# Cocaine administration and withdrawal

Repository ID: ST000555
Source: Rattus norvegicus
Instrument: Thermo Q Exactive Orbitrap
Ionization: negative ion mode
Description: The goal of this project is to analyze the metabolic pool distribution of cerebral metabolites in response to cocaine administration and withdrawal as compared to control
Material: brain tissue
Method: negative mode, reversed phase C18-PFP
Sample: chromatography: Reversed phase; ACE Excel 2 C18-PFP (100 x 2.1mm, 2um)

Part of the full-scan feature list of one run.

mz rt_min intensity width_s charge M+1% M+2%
556.5 6.00 7.7e3 3 - - -
436.6 6.00 7.3e3 5 - - -
798.4 6.00 7.1e3 4 - - -
751.8 6.00 6.4e3 6 - - -
893.9 6.00 6.3e3 5 1 82 -
893.0 6.00 5.6e3 3 - - -
395.4 6.00 3.1e4 5 - - -
849.6 6.00 2.3e4 7 1 74 -
824.9 6.00 1.3e4 2 - - -
858.8 6.00 1.2e4 9 - - -
393.5 6.00 1.1e4 5 - - -
793.4 6.00 1.0e4 6 - - -
909.4 6.00 9.6e3 10 - - -
744.5 6.00 9.2e3 6 - - -
630.5 6.00 8.6e3 9 - - -
967.2 6.00 8.4e3 3 - - -
680.7 6.00 7.8e3 2 - - -
936.7 6.00 7.7e3 3 - - -
755.8 6.00 6.8e3 6 - - -
701.7 6.00 6.8e3 6 - - -
899.8 6.01 1.8e4 6 - - -
976.3 6.01 1.6e4 3 - - -
740.6 6.01 1.5e4 8 - - -
924.9 6.01 1.3e4 5 - - -
909.9 6.01 1.3e4 5 1 65 -
805.8 6.01 1.3e4 3 - - -
934.7 6.01 1.1e4 4 - - -
657.4 6.01 1.1e4 10 - - -
852.4 6.01 9.2e3 7 - - -
628.4 6.01 7.8e3 4 - - -
394.7 6.01 7.0e3 12 - - -
313.4 6.01 6.1e3 9 - - -
623.7 6.01 5.8e3 4 - - -
733.6 6.01 5.8e3 3 - - -
661.7 6.02 3.6e4 28 - - -
896.7 6.02 2.1e4 3 - - -
873.0 6.02 1.8e4 6 - - -
806.8 6.02 1.4e4 2 - - -
881.6 6.02 1.3e4 3 - - -
999.4 6.02 1.1e4 5 - - -
829.5 6.02 1.1e4 16 - - -
957.5 6.02 1.0e4 7 - - -
508.6 6.02 7.3e3 8 - - -
804.8 6.02 7.1e3 5 - - -
797.1 6.02 6.7e3 5 - - -
878.5 6.02 2.5e4 20 - - -
782.0 6.02 2.4e4 4 1 57 -
944.2 6.02 2.0e4 21 - - -
990.2 6.02 1.8e4 8 - - -
987.5 6.02 1.4e4 3 - - -
199.1 6.02 1.3e4 14 - - -
993.5 6.02 8.5e3 3 - - -
941.8 6.02 8.4e3 4 - - -
804.3 6.02 8.2e3 3 - - -
828.2 6.02 8.1e3 8 - - -
375.2 6.02 7.3e3 3 - - -
677.6 6.02 6.8e3 9 - - -
693.5 6.02 6.7e3 8 - - -
228.4 6.02 6.6e3 5 - - -
797.6 6.02 5.8e3 11 - - -
990.8 6.03 1.3e4 11 - - -
741.7 6.03 1.3e4 10 - - -
937.1 6.03 9.6e3 6 - - -
667.1 6.03 8.1e3 11 - - -
764.6 6.03 7.5e3 2 - - -
479.6 6.03 6.8e3 10 - - -
578.6 6.03 6.1e3 10 - - -
658.9 6.04 2.4e4 3 - - -
115.0 6.04 2.1e4 27 - - -
939.3 6.04 1.8e4 5 - - -
958.6 6.04 1.5e4 4 - - -
922.6 6.04 1.4e4 4 - - -
956.1 6.04 1.2e4 8 - - -
911.3 6.04 1.1e4 3 - - -
964.3 6.04 1.0e4 5 - - -
856.6 6.04 8.6e3 4 - - -
327.4 6.04 7.6e3 4 - - -
625.3 6.05 2.4e4 12 - - -
325.4 6.05 2.3e4 4 - - -
951.6 6.05 1.5e4 4 - - -
326.5 6.05 1.4e4 3 - - -
824.1 6.05 1.2e4 9 - - -
857.1 6.05 1.2e4 5 - - -
657.8 6.05 1.1e4 5 - - -
725.0 6.05 8.9e3 10 - - -
868.9 6.05 7.9e3 5 - - -
631.9 6.05 6.7e3 2 - - -
802.5 6.05 6.7e3 8 - - -
813.6 6.05 6.2e3 6 - - -
675.7 6.06 2.2e4 34 - - -
931.3 6.06 1.8e4 13 1 59 -
792.2 6.06 1.5e4 5 - - -
343.3 6.06 1.2e4 3 - - -
85.0 6.06 1.1e4 8 - - -
694.7 6.06 8.3e3 6 - - -
814.0 6.06 8.1e3 12 - - -
663.6 6.06 8.0e3 3 - - -
870.6 6.06 7.9e3 12 - - -
373.3 6.06 7.7e3 8 - - -
278.4 6.06 6.2e3 10 - - -
